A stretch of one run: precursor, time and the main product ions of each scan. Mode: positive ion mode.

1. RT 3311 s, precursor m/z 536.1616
1. m/z 149.0445 height 60
2. m/z 167.0550 height 13
3. m/z 221.0838 height 13
4. m/z 223.0630 height 12
5. m/z 225.0424 height 4
6. m/z 239.0943 height 6
7. m/z 281.0504 height 82
8. m/z 299.0609 height 100
9. m/z 326.9647 height 7
10. m/z 341.0169 height 11
11. m/z 344.9755 height 25
12. m/z 359.0277 height 16
13. m/z 415.0356 height 50

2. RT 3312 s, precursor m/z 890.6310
1. m/z 580.6802 height 5
2. m/z 651.6167 height 9
3. m/z 705.7445 height 19
4. m/z 740.5234 height 5
5. m/z 749.5339 height 6
6. m/z 750.4956 height 5
7. m/z 792.8571 height 13
8. m/z 808.6565 height 100
9. m/z 859.1003 height 4
10. m/z 872.0789 height 8
11. m/z 872.7543 height 17
12. m/z 875.5107 height 4
13. m/z 890.6184 height 11

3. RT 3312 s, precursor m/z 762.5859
1. m/z 184.0611 height 100
2. m/z 185.0968 height 24
3. m/z 186.0372 height 9
4. m/z 447.2159 height 9
5. m/z 511.4569 height 6
6. m/z 552.2078 height 13

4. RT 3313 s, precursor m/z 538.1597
1. m/z 149.0444 height 100
2. m/z 151.0410 height 26
3. m/z 167.0549 height 20
4. m/z 221.0835 height 15
5. m/z 281.0502 height 66
6. m/z 282.0502 height 32
7. m/z 283.0475 height 78
8. m/z 299.0607 height 84
9. m/z 300.0613 height 40
10. m/z 301.0577 height 100
11. m/z 343.0148 height 14
12. m/z 346.9729 height 28
13. m/z 361.0245 height 20
14. m/z 417.0331 height 83

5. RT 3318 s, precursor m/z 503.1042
1. m/z 147.0651 height 6
2. m/z 149.0444 height 100
3. m/z 167.0548 height 20
4. m/z 221.0836 height 20
5. m/z 239.0940 height 8
6. m/z 281.0502 height 52
7. m/z 299.0608 height 59
8. m/z 326.9644 height 10
9. m/z 341.0168 height 11
10. m/z 344.9750 height 40
11. m/z 359.0274 height 14
12. m/z 415.0347 height 22

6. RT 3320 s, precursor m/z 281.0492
1. m/z 95.0854 height 1
2. m/z 245.2256 height 1
3. m/z 246.2297 height 1
4. m/z 263.2368 height 1
5. m/z 264.2393 height 1
6. m/z 265.0193 height 8
7. m/z 266.9977 height 1
8. m/z 281.0505 height 100

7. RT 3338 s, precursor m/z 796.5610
1. m/z 616.4291 height 4
2. m/z 628.5848 height 4
3. m/z 653.5995 height 34
4. m/z 654.4871 height 13
5. m/z 655.5161 height 100
6. m/z 753.6482 height 8

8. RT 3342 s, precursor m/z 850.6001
1. m/z 219.0235 height 5
2. m/z 438.7161 height 6
3. m/z 653.8661 height 9
4. m/z 752.7528 height 13
5. m/z 791.8921 height 25
6. m/z 792.7412 height 100

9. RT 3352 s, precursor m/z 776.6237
1. m/z 184.0199 height 100
2. m/z 185.0890 height 23
3. m/z 186.1212 height 12
4. m/z 392.1961 height 5
5. m/z 436.2298 height 6
6. m/z 652.7009 height 8

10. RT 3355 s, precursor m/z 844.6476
1. m/z 261.1221 height 30
2. m/z 309.9581 height 54
3. m/z 580.1530 height 26
4. m/z 593.0224 height 89
5. m/z 603.5326 height 42
6. m/z 605.8752 height 71
7. m/z 626.2924 height 83
8. m/z 665.0104 height 100
9. m/z 703.8440 height 99
10. m/z 785.4678 height 52
11. m/z 800.5120 height 48
12. m/z 826.5524 height 62

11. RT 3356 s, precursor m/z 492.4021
1. m/z 437.1485 height 100

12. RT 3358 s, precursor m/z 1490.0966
1. m/z 603.5490 height 69
2. m/z 604.5591 height 100
3. m/z 605.5409 height 46
4. m/z 744.5789 height 42
5. m/z 745.5714 height 73
6. m/z 746.5558 height 44

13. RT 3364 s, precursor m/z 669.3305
1. m/z 277.2975 height 9
2. m/z 295.2682 height 79
3. m/z 339.9731 height 29
4. m/z 652.2362 height 100

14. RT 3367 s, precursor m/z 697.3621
1. m/z 410.3780 height 21
2. m/z 424.2945 height 27
3. m/z 452.4859 height 36
4. m/z 517.8796 height 30
5. m/z 522.4058 height 30
6. m/z 551.7205 height 42
7. m/z 573.7172 height 41
8. m/z 578.8555 height 25
9. m/z 599.5734 height 68
10. m/z 636.7691 height 22
11. m/z 639.0573 height 34
12. m/z 641.6749 height 35
13. m/z 679.9058 height 100
14. m/z 680.6272 height 58

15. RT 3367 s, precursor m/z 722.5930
1. m/z 183.9812 height 100
2. m/z 185.0499 height 33
3. m/z 186.1232 height 8

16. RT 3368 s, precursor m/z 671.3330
1. m/z 279.2269 height 4
2. m/z 295.3139 height 47
3. m/z 296.3624 height 20
4. m/z 297.2855 height 20
5. m/z 340.1167 height 8
6. m/z 340.9971 height 4
7. m/z 342.1549 height 10
8. m/z 654.2158 height 100

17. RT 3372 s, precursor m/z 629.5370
1. m/z 269.3009 height 4
2. m/z 270.2072 height 5
3. m/z 341.3141 height 47
4. m/z 342.3022 height 100
5. m/z 343.2883 height 58

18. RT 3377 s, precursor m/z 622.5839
1. m/z 271.1997 height 6
2. m/z 509.3320 height 8
3. m/z 510.2065 height 9
4. m/z 564.4931 height 8
5. m/z 566.2365 height 100
6. m/z 567.0789 height 5
7. m/z 580.1583 height 4
8. m/z 604.2939 height 4
9. m/z 613.4691 height 11

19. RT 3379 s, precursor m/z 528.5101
1. m/z 245.1987 height 20
2. m/z 262.2458 height 100
3. m/z 308.2042 height 4
4. m/z 412.3135 height 8
5. m/z 469.3711 height 9

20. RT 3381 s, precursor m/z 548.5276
1. m/z 250.2519 height 8
2. m/z 251.2553 height 11
3. m/z 252.2589 height 5
4. m/z 262.2522 height 60
5. m/z 263.2556 height 100
6. m/z 264.2589 height 45
7. m/z 280.2624 height 13
8. m/z 281.2659 height 22
9. m/z 282.2691 height 11
10. m/z 548.5315 height 5

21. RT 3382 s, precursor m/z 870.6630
1. m/z 272.2269 height 84
2. m/z 308.0255 height 82
3. m/z 353.1897 height 32
4. m/z 463.8201 height 12
5. m/z 472.1258 height 49
6. m/z 474.4737 height 19
7. m/z 687.5079 height 73
8. m/z 798.6221 height 64
9. m/z 824.8242 height 39
10. m/z 828.3037 height 100

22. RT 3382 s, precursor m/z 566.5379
1. m/z 106.1277 height 29
2. m/z 107.9348 height 31
3. m/z 140.8650 height 27
4. m/z 155.9631 height 27
5. m/z 224.9014 height 38
6. m/z 262.2521 height 73
7. m/z 263.2556 height 100
8. m/z 264.2570 height 67
9. m/z 334.2201 height 33
10. m/z 425.2783 height 28
11. m/z 425.2978 height 29
12. m/z 553.5323 height 27
13. m/z 555.2017 height 29

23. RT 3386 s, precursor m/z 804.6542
1. m/z 475.4506 height 6
2. m/z 528.4326 height 8
3. m/z 566.5289 height 7
4. m/z 612.8795 height 9
5. m/z 624.6107 height 100
6. m/z 626.7170 height 12
7. m/z 642.8082 height 48
8. m/z 731.6327 height 6
9. m/z 759.8386 height 11

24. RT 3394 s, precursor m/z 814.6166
1. m/z 183.9972 height 100
2. m/z 184.9811 height 27
3. m/z 186.0051 height 11
4. m/z 629.6913 height 11
5. m/z 673.5472 height 83
6. m/z 691.6204 height 9
7. m/z 716.5085 height 9
8. m/z 771.5214 height 99

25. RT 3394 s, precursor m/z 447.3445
1. m/z 99.1368 height 11
2. m/z 127.0893 height 8
3. m/z 141.0916 height 72
4. m/z 149.0897 height 5
5. m/z 175.0929 height 9
6. m/z 180.1673 height 7
7. m/z 251.2727 height 4
8. m/z 289.1417 height 100
9. m/z 307.0822 height 32
10. m/z 320.2720 height 6
11. m/z 360.2733 height 5
12. m/z 401.2677 height 6
13. m/z 431.1558 height 21

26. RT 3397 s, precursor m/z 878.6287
1. m/z 270.2067 height 11
2. m/z 382.3026 height 11
3. m/z 627.7244 height 14
4. m/z 693.6689 height 59
5. m/z 695.4894 height 11
6. m/z 737.5850 height 100
7. m/z 755.8639 height 13
8. m/z 757.6558 height 17
9. m/z 796.7996 height 26
10. m/z 819.6115 height 42
11. m/z 822.6370 height 13
12. m/z 835.6160 height 34
13. m/z 860.7927 height 30
14. m/z 861.6064 height 23

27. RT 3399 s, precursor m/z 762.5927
1. m/z 184.0126 height 100
2. m/z 185.0429 height 16
3. m/z 464.5264 height 4
4. m/z 523.2491 height 5
5. m/z 550.4143 height 5
6. m/z 719.3560 height 16

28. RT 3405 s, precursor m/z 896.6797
1. m/z 605.5944 height 25
2. m/z 612.3065 height 42
3. m/z 649.5429 height 38
4. m/z 689.6870 height 25
5. m/z 711.4354 height 100
6. m/z 747.6395 height 22
7. m/z 798.7170 height 69
8. m/z 809.5732 height 77
9. m/z 824.6040 height 26
10. m/z 836.5337 height 62
11. m/z 837.6592 height 22
12. m/z 838.6501 height 20
13. m/z 859.4209 height 22
14. m/z 878.6965 height 79

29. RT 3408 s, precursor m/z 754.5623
1. m/z 364.3195 height 100
2. m/z 365.2668 height 93
3. m/z 366.2563 height 19
4. m/z 389.3196 height 32
5. m/z 390.3075 height 50
6. m/z 391.3033 height 14
7. m/z 613.6923 height 4
8. m/z 735.6093 height 29
9. m/z 736.6022 height 16

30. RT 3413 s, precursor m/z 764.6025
1. m/z 124.9996 height 4
2. m/z 184.0730 height 100
3. m/z 185.0766 height 24
4. m/z 186.0773 height 10

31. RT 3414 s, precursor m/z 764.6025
1. m/z 183.9913 height 100
2. m/z 185.0013 height 26
3. m/z 186.0131 height 11
4. m/z 764.6091 height 9

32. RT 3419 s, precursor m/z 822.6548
1. m/z 184.0423 height 64
2. m/z 383.1747 height 32
3. m/z 440.3289 height 33
4. m/z 522.6855 height 20
5. m/z 537.4370 height 15
6. m/z 553.6489 height 34
7. m/z 591.3650 height 32
8. m/z 639.4847 height 100
9. m/z 642.7943 height 79
10. m/z 650.6465 height 32
11. m/z 653.7079 height 70
12. m/z 762.5498 height 15
13. m/z 764.7427 height 57
14. m/z 794.8813 height 48

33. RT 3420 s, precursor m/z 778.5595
1. m/z 385.2791 height 15
2. m/z 386.2892 height 35
3. m/z 387.2766 height 20
4. m/z 389.2688 height 7
5. m/z 390.2682 height 21
6. m/z 392.2900 height 73
7. m/z 393.2796 height 100
8. m/z 394.2739 height 52
9. m/z 760.5596 height 53

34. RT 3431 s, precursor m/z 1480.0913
1. m/z 390.3492 height 17
2. m/z 392.3518 height 27
3. m/z 393.3614 height 21
4. m/z 686.7008 height 13
5. m/z 704.6465 height 32
6. m/z 758.4678 height 17
7. m/z 759.7186 height 14
8. m/z 776.7195 height 98
9. m/z 777.6412 height 100
10. m/z 778.6526 height 79
11. m/z 945.7544 height 26
12. m/z 1026.7729 height 24
13. m/z 1420.7570 height 19
14. m/z 1461.9302 height 13

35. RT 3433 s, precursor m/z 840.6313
1. m/z 184.0069 height 100
2. m/z 185.0206 height 29
3. m/z 185.9984 height 7
4. m/z 655.6523 height 13

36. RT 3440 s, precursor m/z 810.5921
1. m/z 627.6195 height 16
2. m/z 630.6526 height 31
3. m/z 648.6340 height 13
4. m/z 751.5573 height 100

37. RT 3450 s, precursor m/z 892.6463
1. m/z 505.4180 height 9
2. m/z 506.3812 height 4
3. m/z 605.6263 height 32
4. m/z 606.6927 height 24
5. m/z 607.6801 height 11
6. m/z 707.6984 height 5
7. m/z 810.6414 height 100

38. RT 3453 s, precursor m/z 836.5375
1. m/z 651.5671 height 50
2. m/z 653.6277 height 14
3. m/z 656.7240 height 14
4. m/z 674.8048 height 5
5. m/z 777.5829 height 100

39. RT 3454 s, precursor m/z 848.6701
1. m/z 184.1100 height 67
2. m/z 565.3543 height 19
3. m/z 585.3230 height 19
4. m/z 656.7402 height 28
5. m/z 665.8368 height 39
6. m/z 705.5378 height 63
7. m/z 751.7499 height 68
8. m/z 789.4930 height 59
9. m/z 790.7178 height 100
10. m/z 801.9500 height 20
11. m/z 810.6755 height 51

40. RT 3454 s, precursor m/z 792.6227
1. m/z 184.0728 height 100
2. m/z 185.0764 height 41
3. m/z 186.0771 height 41
4. m/z 187.0804 height 9

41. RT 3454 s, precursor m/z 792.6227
1. m/z 184.0568 height 100
2. m/z 185.0275 height 37
3. m/z 186.0689 height 54
4. m/z 187.0041 height 16
5. m/z 252.1375 height 4
6. m/z 264.1468 height 6
7. m/z 372.3796 height 5
8. m/z 483.3824 height 9
9. m/z 507.5421 height 7
10. m/z 651.6187 height 81
11. m/z 694.5833 height 14
12. m/z 749.6285 height 34
13. m/z 774.6661 height 9

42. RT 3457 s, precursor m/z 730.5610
1. m/z 339.2873 height 14
2. m/z 340.3091 height 20
3. m/z 341.2778 height 12
4. m/z 390.2682 height 59
5. m/z 391.3129 height 100
6. m/z 392.2749 height 58
7. m/z 589.5673 height 19
8. m/z 712.5721 height 25

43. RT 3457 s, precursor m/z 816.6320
1. m/z 184.0298 height 100
2. m/z 185.0537 height 27
3. m/z 186.0972 height 11
4. m/z 675.7017 height 18
5. m/z 773.6396 height 26

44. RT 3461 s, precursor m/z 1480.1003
1. m/z 362.2843 height 20
2. m/z 390.3908 height 22
3. m/z 392.3368 height 46
4. m/z 611.5149 height 31
5. m/z 728.6804 height 22
6. m/z 729.6985 height 100
7. m/z 730.5020 height 55
8. m/z 751.7724 height 40
9. m/z 752.6226 height 44
10. m/z 753.7018 height 99
11. m/z 754.6909 height 67
12. m/z 979.9075 height 22
13. m/z 980.6510 height 26
14. m/z 1002.9645 height 45

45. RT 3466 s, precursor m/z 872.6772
1. m/z 410.9951 height 82
2. m/z 454.1835 height 15
3. m/z 551.4678 height 29
4. m/z 781.8927 height 53
5. m/z 797.8115 height 61
6. m/z 810.8447 height 23
7. m/z 812.5234 height 100
8. m/z 854.9901 height 71

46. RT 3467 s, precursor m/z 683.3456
1. m/z 173.1551 height 34
2. m/z 231.9028 height 20
3. m/z 283.2760 height 28
4. m/z 318.3404 height 30
5. m/z 321.3642 height 29
6. m/z 322.0590 height 29
7. m/z 339.2372 height 19
8. m/z 342.3948 height 100
9. m/z 344.3877 height 29
10. m/z 399.4093 height 91
11. m/z 453.4514 height 21
12. m/z 563.6301 height 45
13. m/z 584.5209 height 65
14. m/z 665.5375 height 45

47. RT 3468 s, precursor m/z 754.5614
1. m/z 361.2715 height 15
2. m/z 362.2691 height 23
3. m/z 363.2399 height 15
4. m/z 390.1723 height 5
5. m/z 392.2941 height 66
6. m/z 393.2757 height 100
7. m/z 394.3012 height 59
8. m/z 574.5685 height 10
9. m/z 592.7029 height 4
10. m/z 736.5980 height 39

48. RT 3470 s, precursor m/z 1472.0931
1. m/z 361.3741 height 14
2. m/z 392.3803 height 27
3. m/z 579.6162 height 83
4. m/z 720.6393 height 38
5. m/z 752.5464 height 100
6. m/z 970.7589 height 19

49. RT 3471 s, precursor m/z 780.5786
1. m/z 600.5703 height 100
2. m/z 602.6910 height 9
3. m/z 618.6476 height 40
4. m/z 639.6370 height 4

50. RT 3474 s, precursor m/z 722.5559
1. m/z 184.0524 height 14
2. m/z 447.3987 height 6
3. m/z 464.3119 height 4
4. m/z 580.5495 height 4
5. m/z 581.7048 height 100
6. m/z 583.5873 height 5
7. m/z 598.7053 height 16
8. m/z 658.5271 height 11
9. m/z 704.4215 height 20
10. m/z 705.5153 height 26

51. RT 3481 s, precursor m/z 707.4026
1. m/z 184.0497 height 6
2. m/z 321.9898 height 30
3. m/z 333.2909 height 24
4. m/z 351.3636 height 100
5. m/z 371.2891 height 5
6. m/z 587.6577 height 10
7. m/z 609.5598 height 14
8. m/z 688.8141 height 7
9. m/z 690.3403 height 60

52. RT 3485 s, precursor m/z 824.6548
1. m/z 124.9998 height 4
2. m/z 184.0726 height 100
3. m/z 185.0767 height 11
4. m/z 186.0773 height 5
5. m/z 252.2675 height 17
6. m/z 264.2678 height 97
7. m/z 278.2830 height 8
8. m/z 282.2774 height 8

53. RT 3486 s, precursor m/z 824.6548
1. m/z 644.6428 height 100
2. m/z 646.7598 height 12
3. m/z 662.7260 height 44

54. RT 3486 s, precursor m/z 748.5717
1. m/z 184.0630 height 23
2. m/z 185.0614 height 4
3. m/z 364.4162 height 6
4. m/z 463.3846 height 4
5. m/z 579.6423 height 6
6. m/z 605.7150 height 12
7. m/z 606.7555 height 23
8. m/z 607.5702 height 100
9. m/z 608.1923 height 4
10. m/z 637.5551 height 5
11. m/z 650.7280 height 10
12. m/z 729.6904 height 9
13. m/z 730.8458 height 10
14. m/z 731.8059 height 8

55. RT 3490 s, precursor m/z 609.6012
1. m/z 221.1285 height 3
2. m/z 267.1406 height 3
3. m/z 269.2580 height 4
4. m/z 282.3212 height 13
5. m/z 310.3361 height 13
6. m/z 355.1134 height 31
7. m/z 537.6547 height 6
8. m/z 551.7025 height 15
9. m/z 553.3249 height 6
10. m/z 564.5702 height 2
11. m/z 591.5681 height 17
12. m/z 592.5439 height 3
13. m/z 603.2192 height 3
14. m/z 609.6100 height 100

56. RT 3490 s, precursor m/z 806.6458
1. m/z 95.0854 height 6
2. m/z 184.0729 height 36
3. m/z 250.2523 height 12
4. m/z 252.2680 height 18
5. m/z 262.2525 height 60
6. m/z 264.2680 height 100
7. m/z 280.2629 height 5
8. m/z 282.2785 height 9

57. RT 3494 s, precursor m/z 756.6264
1. m/z 365.4182 height 10
2. m/z 390.3989 height 10
3. m/z 391.3283 height 10
4. m/z 392.3581 height 9
5. m/z 573.6147 height 10
6. m/z 576.6404 height 5
7. m/z 613.6708 height 5
8. m/z 614.5818 height 10
9. m/z 615.6101 height 100
10. m/z 616.2120 height 7
11. m/z 697.5168 height 52
12. m/z 738.5717 height 29

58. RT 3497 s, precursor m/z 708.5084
1. m/z 439.2023 height 12
2. m/z 440.2057 height 16
3. m/z 495.2645 height 48
4. m/z 496.2677 height 100
5. m/z 551.3272 height 20
6. m/z 552.3304 height 62
7. m/z 608.3923 height 16

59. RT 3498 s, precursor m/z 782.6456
1. m/z 146.9812 height 8
2. m/z 184.0727 height 100
3. m/z 262.2521 height 16
4. m/z 263.2555 height 16
5. m/z 599.4986 height 4

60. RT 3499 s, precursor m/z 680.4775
1. m/z 215.0878 height 8
2. m/z 221.0587 height 11
3. m/z 255.1805 height 6
4. m/z 272.1989 height 5
5. m/z 283.1730 height 5
6. m/z 300.9999 height 12
7. m/z 370.3693 height 11
8. m/z 487.3929 height 6
9. m/z 539.5699 height 6
10. m/z 551.5759 height 10
11. m/z 598.1331 height 11
12. m/z 661.7502 height 6
13. m/z 662.7458 height 10
14. m/z 663.4343 height 100

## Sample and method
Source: Mus musculus
Mass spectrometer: LTQ Orbitrap Velos
Time: 1 days
Material: brain cortex
Method: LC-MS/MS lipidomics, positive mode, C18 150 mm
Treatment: West Nile virus E218A mutant
Extract: MPLEx chloroform/methanol, lipid phase
Strain: C57BL/6J
Project: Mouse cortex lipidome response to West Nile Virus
